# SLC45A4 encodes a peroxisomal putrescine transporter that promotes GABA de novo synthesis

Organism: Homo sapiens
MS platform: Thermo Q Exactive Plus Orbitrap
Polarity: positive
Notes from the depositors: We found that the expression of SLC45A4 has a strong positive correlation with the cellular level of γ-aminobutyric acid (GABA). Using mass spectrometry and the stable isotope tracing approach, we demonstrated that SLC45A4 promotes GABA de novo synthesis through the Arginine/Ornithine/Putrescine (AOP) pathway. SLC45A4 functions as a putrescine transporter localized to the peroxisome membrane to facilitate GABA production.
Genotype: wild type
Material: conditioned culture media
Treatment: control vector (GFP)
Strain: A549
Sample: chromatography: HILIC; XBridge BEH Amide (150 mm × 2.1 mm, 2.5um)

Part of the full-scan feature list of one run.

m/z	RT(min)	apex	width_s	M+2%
321.131	5.74	2.0e5	11	-
136.940	5.75	5.0e6	6	16
233.079	5.75	9.0e5	10	-
189.052	5.75	7.7e5	10	-
120.966	5.75	7.0e5	9	-
234.917	5.75	5.1e5	5	-
218.943	5.75	4.1e5	6	-
178.874	5.75	2.6e5	7	-
231.099	5.75	2.4e5	9	-
217.047	5.75	2.3e5	10	-
96.928	5.75	2.2e5	8	-
94.930	5.76	1.6e6	7	-
79.990	5.76	3.5e5	12	-
176.875	5.77	1.2e6	6	-
156.042	5.77	6.0e5	8	8
160.901	5.77	7.5e5	9	-
165.930	5.78	2.8e5	9	-
399.178	5.79	1.3e6	13	-
261.074	5.79	2.1e5	11	-
213.942	5.80	2.4e5	11	-
203.223	5.81	2.8e6	28	-
129.139	5.81	8.8e5	29	-
400.181	5.81	2.4e5	12	-
219.027	5.83	2.3e5	7	-
273.073	5.85	1.9e5	9	-
315.018	5.86	1.3e6	4	17
224.018	5.86	6.9e5	13	-
299.044	5.87	1.2e6	7	10
151.197	5.87	6.1e5	29	-
152.203	5.87	2.5e6	30	-
553.117	5.87	2.0e5	5	-
194.118	5.89	3.2e5	53	-
537.144	5.89	2.9e5	5	-
277.062	5.90	5.6e7	6	11
354.169	5.90	4.4e5	5	-
298.162	5.90	4.0e5	7	-
283.144	5.90	2.4e5	7	-
753.256	5.90	2.3e5	4	-
462.117	5.90	2.0e5	6	-
239.106	5.91	4.9e7	8	4
274.039	5.91	3.4e5	7	-
240.104	5.91	2.9e5	8	-
281.056	5.91	2.0e5	5	-
715.304	5.91	1.9e5	4	-
297.159	5.91	4.3e6	7	-
477.205	5.91	2.6e6	5	-
515.162	5.91	2.0e6	4	15
131.118	5.91	2.6e5	10	-
112.112	5.92	3.9e5	31	-
479.199	5.92	2.0e5	5	-
242.105	5.92	1.9e5	7	-
298.154	5.93	4.2e6	8	5
147.169	5.93	1.1e6	30	-
247.167	5.93	6.6e5	86	-
326.149	5.93	5.2e5	8	-
478.208	5.93	4.8e5	5	-
419.275	5.93	4.2e5	12	-
737.286	5.93	3.8e5	4	-
261.088	5.93	2.1e7	7	4
499.187	5.93	1.5e6	6	9
302.114	5.93	7.6e5	6	5
318.080	5.93	2.3e5	10	-
446.143	5.93	2.3e5	7	-
571.932	5.98	6.3e5	4	5
554.906	5.98	5.2e5	4	-
122.081	5.99	1.0e6	13	-
115.087	6.00	4.8e5	124	-
279.039	6.00	2.9e5	11	-
208.044	6.02	9.1e5	6	-
139.062	6.02	2.2e5	62	-
175.001	6.03	2.2e5	46	-
257.100	6.03	2.1e5	10	-
283.070	6.04	5.8e5	11	-
181.994	6.05	2.6e5	4	-
203.053	6.06	3.3e5	9	-
150.179	6.07	5.0e5	30	-
144.928	6.07	2.7e5	5	-
153.206	6.07	2.1e5	30	-
146.165	6.08	1.3e7	30	-
180.979	6.08	2.7e5	32	-
234.918	6.09	8.9e5	4	-
168.946	6.09	8.9e5	4	-
120.966	6.09	3.8e5	4	-
296.918	6.09	3.8e5	3	-
318.900	6.09	3.4e5	3	-
274.910	6.09	3.4e5	3	-
247.004	6.09	2.6e5	6	-
380.900	6.09	2.3e5	3	-
156.088	6.09	1.8e5	13	-
337.104	6.10	6.2e5	7	-
280.954	6.10	3.8e5	18	-
219.110	6.10	3.4e5	21	-
329.007	6.10	2.8e5	16	-
139.011	6.10	2.4e5	2	-
177.135	6.10	2.4e5	3	-
262.982	6.10	8.2e5	21	-
365.136	6.10	8.1e5	14	-
176.054	6.10	2.2e5	3	-
399.178	6.10	2.0e5	2	-
383.204	6.11	3.1e6	12	3
106.997	6.11	7.1e5	2	-
378.921	6.11	2.9e5	6	-
104.958	6.11	5.5e5	3	-
202.969	6.11	5.5e5	9	-
225.035	6.11	3.3e5	4	-
285.056	6.11	1.9e5	6	-
284.972	6.12	7.5e5	8	-
105.026	6.12	6.4e5	2	-
317.208	6.12	2.3e5	14	-
156.042	6.12	1.9e5	4	-
140.068	6.12	3.4e6	4	-
133.982	6.12	9.6e5	5	-
344.985	6.12	6.9e5	16	-
426.988	6.12	5.3e5	14	-
366.976	6.12	3.3e5	6	-
135.003	6.12	2.1e5	6	-
448.979	6.12	2.0e5	7	-
518.966	6.13	1.2e6	11	-
170.978	6.13	3.5e5	12	-
508.991	6.13	2.8e5	11	-
105.027	6.13	7.7e5	2	-
305.157	6.13	5.4e5	16	-
83.061	6.14	1.4e6	2	-
472.997	6.14	6.1e5	9	-
615.912	6.14	2.4e5	9	-
244.954	6.14	2.3e5	9	-
592.939	6.14	2.3e5	9	-
358.945	6.14	2.3e5	13	-
461.995	6.14	2.1e5	10	-
543.942	6.14	2.1e5	5	-
809.938	6.14	1.9e5	6	-
590.994	6.14	1.9e5	9	-
353.006	6.15	1.5e6	8	-
496.958	6.15	7.9e5	10	-
755.957	6.15	6.9e5	6	-
517.990	6.15	5.6e5	8	-
606.956	6.15	5.6e5	8	-
868.957	6.15	4.0e5	8	-
633.454	6.15	4.0e5	5	-
785.479	6.15	3.5e5	3	-
551.938	6.15	2.7e5	9	-
686.436	6.15	2.5e5	5	-
376.967	6.15	2.5e5	10	-
510.937	6.15	2.3e5	3	-
861.920	6.15	2.2e5	6	-
674.943	6.15	2.1e5	6	-
272.006	6.15	2.1e5	9	-
393.209	6.15	2.0e5	12	-
727.931	6.15	2.0e5	2	-
707.945	6.15	2.0e5	6	-
105.043	6.15	1.9e6	5	-
747.001	6.15	6.4e5	6	-
360.947	6.15	5.4e5	9	-
337.989	6.15	3.8e5	8	-
642.985	6.15	3.4e5	5	-
568.978	6.15	3.1e5	8	-
490.960	6.15	3.1e5	5	-
271.973	6.15	2.9e5	6	-
416.987	6.15	2.7e5	9	-
949.986	6.15	2.5e5	5	-
911.006	6.15	2.4e5	5	-
498.990	6.15	2.1e5	8	-
541.951	6.15	2.1e5	9	-
492.908	6.15	1.8e5	3	-
172.980	6.16	4.2e6	10	-
165.013	6.16	1.3e6	11	-
808.939	6.16	9.6e5	7	-
255.986	6.16	8.5e5	8	-
703.978	6.16	7.6e5	7	-
212.972	6.16	7.0e5	11	-
796.959	6.16	6.1e5	5	-
767.937	6.16	4.8e5	7	-
144.985	6.16	4.7e5	7	-
825.979	6.16	4.7e5	5	-
890.941	6.16	4.7e5	6	-
498.469	6.16	4.4e5	7	-
603.931	6.16	4.3e5	7	-
572.963	6.16	4.3e5	5	-
419.992	6.16	3.9e5	8	-
867.984	6.16	3.9e5	6	-
531.961	6.16	3.8e5	6	-
592.453	6.16	3.8e5	5	-
724.988	6.16	3.2e5	3	-
654.966	6.16	3.1e5	6	-
613.964	6.16	3.1e5	5	-
931.943	6.16	2.3e5	6	-
540.973	6.16	2.1e5	7	-
972.944	6.16	2.1e5	7	-
556.009	6.16	2.0e5	2	-
660.964	6.16	1.9e5	8	-
704.954	6.16	9.0e5	9	-
650.494	6.16	5.5e5	4	-
510.449	6.16	3.3e5	7	-
715.457	6.16	3.2e5	6	-
691.496	6.16	3.1e5	5	-
813.998	6.16	3.0e5	3	-
561.484	6.16	2.5e5	5	-
902.921	6.16	2.4e5	7	-
132.003	6.16	2.3e5	6	-
789.948	6.16	2.1e5	5	-
